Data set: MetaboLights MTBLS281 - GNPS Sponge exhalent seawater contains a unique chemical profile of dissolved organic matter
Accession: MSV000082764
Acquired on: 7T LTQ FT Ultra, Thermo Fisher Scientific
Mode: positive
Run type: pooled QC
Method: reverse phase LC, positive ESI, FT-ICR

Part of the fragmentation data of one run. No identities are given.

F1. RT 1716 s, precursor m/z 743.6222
726.2659	30
725.2206	100
715.4510	12
708.1512	16
707.2845	24
706.2258	9
705.1519	10
698.9675	11
697.1584	13
681.2736	20
680.2358	10
673.5635	9
669.4832	15
663.5620	10
659.3967	10
616.5930	12
615.0253	24
613.2485	11
611.4323	11
605.0910	10
589.4031	14
575.2027	18
555.0342	16
549.3777	19
527.3317	10
519.2432	14
511.1163	14
481.4222	12
457.2168	9
418.3784	9
395.3494	11
393.3775	13
365.9929	9
347.3297	14
339.0895	13
324.0964	9

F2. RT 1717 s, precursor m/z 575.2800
575.2765	80
558.2751	3
557.1546	7
556.2281	3
531.2059	4
529.2939	3
496.3319	3
495.3560	29
471.2861	2
456.3176	23
455.3717	100
239.1612	2

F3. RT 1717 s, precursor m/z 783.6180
766.1176	8
765.4988	100
739.1586	15
736.9648	28
718.6510	8
715.6143	7
707.2411	8
699.0858	18
665.6473	8
655.3517	8
653.4573	6
651.5440	7
646.5731	11
552.7081	7
550.2750	8
523.6551	7
521.1476	15
511.4940	6
510.6095	11
491.4840	8
489.1167	11
487.2228	7
486.0490	11
475.2709	6
473.1610	7
461.3382	12
451.4020	8
449.4037	6
447.3032	11
442.5249	6
441.2756	9
437.1842	6
425.3864	6
403.1786	6
394.2161	5
297.9865	7

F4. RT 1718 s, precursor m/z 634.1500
617.1666	32
616.3725	65
615.4664	100
606.7587	17
605.9008	21
605.1221	20
599.0788	11
598.2502	10
590.3038	42
589.4195	52
588.1776	38
575.2403	22
574.4583	11
573.2296	36
572.2355	11
571.4435	10
565.3859	11
564.2545	18
552.3189	25
547.9948	10
545.8934	10
533.1456	11
509.1877	32
506.4228	12
503.4581	11
478.4564	15
446.2580	13
444.3144	12
440.5174	12
432.1281	10
421.1837	19
405.1807	17
387.1702	11
377.4178	11
323.2211	11
279.2143	10

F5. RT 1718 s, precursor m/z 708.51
691.4165	2
690.0858	9
673.5057	3
665.2343	6
663.9267	4
663.3086	100
662.1511	3
607.1707	12
580.2823	3
526.8272	2
475.4397	2
377.0820	3

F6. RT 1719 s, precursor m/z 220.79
205.1651	10
204.0715	47
203.1000	100
202.0617	91
193.0393	23
192.0573	27
191.1018	9
190.1297	5
188.9253	6
187.9079	4
179.9606	12
179.0595	33
178.0439	43
176.9902	32
176.0513	21
175.0087	13
174.0383	10
165.0769	16
164.1385	13
163.0018	20
162.0097	21
161.0665	12
160.1396	9
151.8284	6
150.9705	7
149.9421	7
148.9881	7
148.0024	12
137.9882	5
137.1370	9
136.0472	7
134.9915	7
126.0838	3
124.0565	4
121.0549	3
114.1452	3

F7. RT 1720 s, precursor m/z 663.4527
647.2698	2
646.3644	5
608.2493	100
607.2477	46
552.2872	37
551.1504	19
496.2232	5
495.3005	2

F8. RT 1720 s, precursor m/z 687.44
669.8092	33
669.1467	97
668.5669	100
659.5552	25
654.9697	18
651.3377	58
645.5197	41
644.4260	20
643.1844	36
642.4815	60
641.2954	39
640.3179	35
631.4451	20
629.3186	30
628.8096	35
628.2459	20
626.1550	17
625.3664	52
619.0605	26
606.9589	26
605.8597	33
595.9839	21
593.1750	16
583.3751	40
555.4037	20
516.1465	16
508.3939	31
506.1342	30
412.3180	16
387.2867	17
377.3120	43
374.4161	26
365.0553	16
349.2177	28
335.1775	32
301.0715	22

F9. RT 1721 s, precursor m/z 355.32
338.1892	3
337.1177	6
332.1212	21
331.0855	28
314.1642	68
313.1650	100
296.2732	6
295.2020	8
128.9373	3

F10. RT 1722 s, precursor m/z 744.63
727.4221	11
726.4623	100
717.1358	13
712.2326	9
709.2958	20
708.4759	12
707.8793	21
706.1431	8
701.5408	6
700.1150	14
698.7773	14
697.8893	41
687.7843	9
686.0745	6
673.5021	8
665.2949	11
661.2914	7
650.5903	6
617.6158	9
616.9446	20
581.2499	6
545.3134	16
516.3860	14
471.2170	8
467.5579	8
440.2955	6
439.3943	10
437.2598	16
429.4771	6
425.2437	6
424.4522	7
414.9775	11
368.9218	8
365.0588	9
354.2161	15
332.1013	7

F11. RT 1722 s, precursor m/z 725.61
716.6075	10
708.3540	6
707.8264	5
707.2853	35
697.2120	5
690.0135	12
689.2820	11
686.0902	7
683.2055	8
679.9218	8
678.8765	11
667.3460	7
666.3589	13
663.4875	7
623.2072	7
597.4532	13
595.4933	6
589.0356	8
565.0305	6
559.4442	8
556.0814	12
512.1331	8
497.4876	5
473.2556	10
461.4125	6
449.1911	25
445.0711	8
432.2859	6
431.1767	100
430.3616	8
429.2703	5
399.1443	6
393.3695	8
354.3157	8
332.2151	5
331.1497	5

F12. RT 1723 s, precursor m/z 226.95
212.1709	2
211.1058	5
210.0730	6
209.1265	24
208.0385	38
200.1850	3
199.1221	12
198.1296	11
196.9895	2
195.2466	3
186.1030	5
184.9871	7
184.0981	9
183.1428	3
181.8321	3
180.8348	3
180.1697	3
170.1215	3
168.1233	4
166.9743	7
166.0873	8
158.8923	100
155.0789	3
152.1101	2
140.0187	3
125.9595	4
90.8717	10
